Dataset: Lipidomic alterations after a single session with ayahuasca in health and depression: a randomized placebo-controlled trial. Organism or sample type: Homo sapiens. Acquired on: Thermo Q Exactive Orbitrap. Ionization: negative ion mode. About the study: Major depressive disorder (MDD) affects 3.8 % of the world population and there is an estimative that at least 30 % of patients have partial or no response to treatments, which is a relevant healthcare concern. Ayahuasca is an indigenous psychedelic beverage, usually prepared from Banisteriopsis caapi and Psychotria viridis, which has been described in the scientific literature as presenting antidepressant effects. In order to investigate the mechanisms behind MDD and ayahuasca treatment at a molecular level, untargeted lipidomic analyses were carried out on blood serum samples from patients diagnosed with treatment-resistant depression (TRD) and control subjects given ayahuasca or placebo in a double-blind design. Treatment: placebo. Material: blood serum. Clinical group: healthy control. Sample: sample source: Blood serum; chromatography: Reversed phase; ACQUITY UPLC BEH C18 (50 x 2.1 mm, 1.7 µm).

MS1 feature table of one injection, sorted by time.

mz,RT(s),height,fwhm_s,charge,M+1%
403.233,542,1.4e5,5,-,-
695.247,542,1.3e5,7,-,-
418.326,542,1.2e5,7,-,-
294.179,542,1.2e5,9,-,-
454.292,542,3.7e5,20,-,-
563.276,542,3.7e5,9,-,-
693.302,542,3.3e5,25,-,-
465.567,542,3.1e5,21,-,-
353.342,542,3.0e5,7,-,-
621.208,542,2.6e5,21,-,-
698.329,542,2.5e5,47,-,-
203.030,542,1.9e5,15,-,-
361.224,542,1.6e5,7,-,-
818.488,542,1.5e5,4,-,-
159.103,542,1.3e5,9,-,-
125.097,542,1.3e5,10,-,-
298.157,543,2.1e5,11,-,-
647.511,543,1.8e5,8,-,-
603.307,544,2.2e5,22,-,-
545.228,544,1.9e5,9,-,-
408.287,544,1.8e5,27,-,-
672.296,544,1.5e5,10,-,-
141.011,544,2.6e5,5,-,-
852.612,544,1.6e5,10,-,-
401.219,545,2.5e5,20,-,-
185.118,545,2.2e5,80,-,-
548.259,545,1.9e5,14,-,-
180.067,545,1.8e5,13,-,-
605.251,545,1.4e5,7,-,-
378.059,545,1.4e5,11,-,-
429.212,545,1.3e5,9,-,-
285.207,545,1.3e5,7,-,-
194.928,545,1.1e5,8,-,-
731.478,546,3.1e5,5,-,-
525.310,546,2.4e5,50,-,-
787.597,546,1.8e5,24,-,-
517.280,546,1.8e5,33,-,-
174.992,546,1.7e5,5,-,-
577.521,546,1.6e5,9,-,-
677.292,546,1.4e5,12,-,-
249.150,546,1.1e5,8,-,-
545.284,547,3.3e5,61,-,-
465.361,547,3.3e5,4,-,-
141.011,547,2.6e5,4,-,-
203.029,547,1.8e5,6,-,-
126.905,547,1.7e5,28,-,-
187.134,547,1.6e5,14,-,-
199.134,547,1.4e5,6,-,-
597.218,547,2.5e5,14,-,-
379.252,547,1.8e5,6,-,-
684.597,547,1.6e5,19,-,-
532.286,547,1.4e5,7,-,-
225.113,547,1.3e5,8,-,-
331.177,547,1.3e5,9,-,-
602.310,548,4.6e5,72,-,-
480.325,548,4.6e5,66,-,-
537.488,548,2.2e5,13,-,-
479.306,548,2.0e5,12,-,-
123.902,548,1.9e5,70,-,-
224.023,548,1.8e5,6,-,-
336.910,548,1.6e5,15,-,-
429.250,548,1.3e5,8,-,-
217.108,548,1.1e5,6,-,-
345.228,548,1.1e5,6,-,-
596.278,548,1.1e5,4,-,-
676.292,549,3.0e5,48,-,-
187.098,549,2.2e5,125,-,-
446.261,549,2.1e5,7,-,-
460.331,549,1.8e5,28,-,-
217.087,549,1.8e5,14,-,-
200.945,549,1.7e5,21,-,-
393.171,549,1.6e5,7,-,-
457.998,549,1.4e5,4,-,-
245.103,549,1.3e5,9,-,-
547.295,550,4.0e5,22,-,-
178.124,550,2.0e5,21,-,-
299.150,550,1.9e5,26,-,-
259.119,550,1.8e5,17,-,-
141.011,550,2.9e5,5,-,-
387.330,550,1.8e5,48,-,-
802.266,550,1.3e5,6,-,-
101.061,551,1.9e5,10,-,-
588.307,551,1.8e5,4,-,-
176.981,551,1.6e5,47,-,-
241.145,551,1.4e5,11,-,-
178.095,551,1.2e5,7,-,-
563.284,552,1.8e5,6,-,-
211.134,552,1.6e5,56,-,-
403.233,552,1.6e5,13,-,-
196.994,552,1.4e5,8,-,-
341.234,552,1.2e5,7,-,-
365.343,552,2.6e5,4,-,-
242.176,552,2.1e5,37,-,-
271.228,552,1.8e5,55,-,-
203.030,552,1.8e5,7,-,-
946.578,552,1.6e5,14,-,-
369.301,552,1.6e5,7,-,-
168.030,552,1.3e5,5,-,-
465.583,553,2.6e5,14,-,-
301.078,553,2.3e5,9,-,-
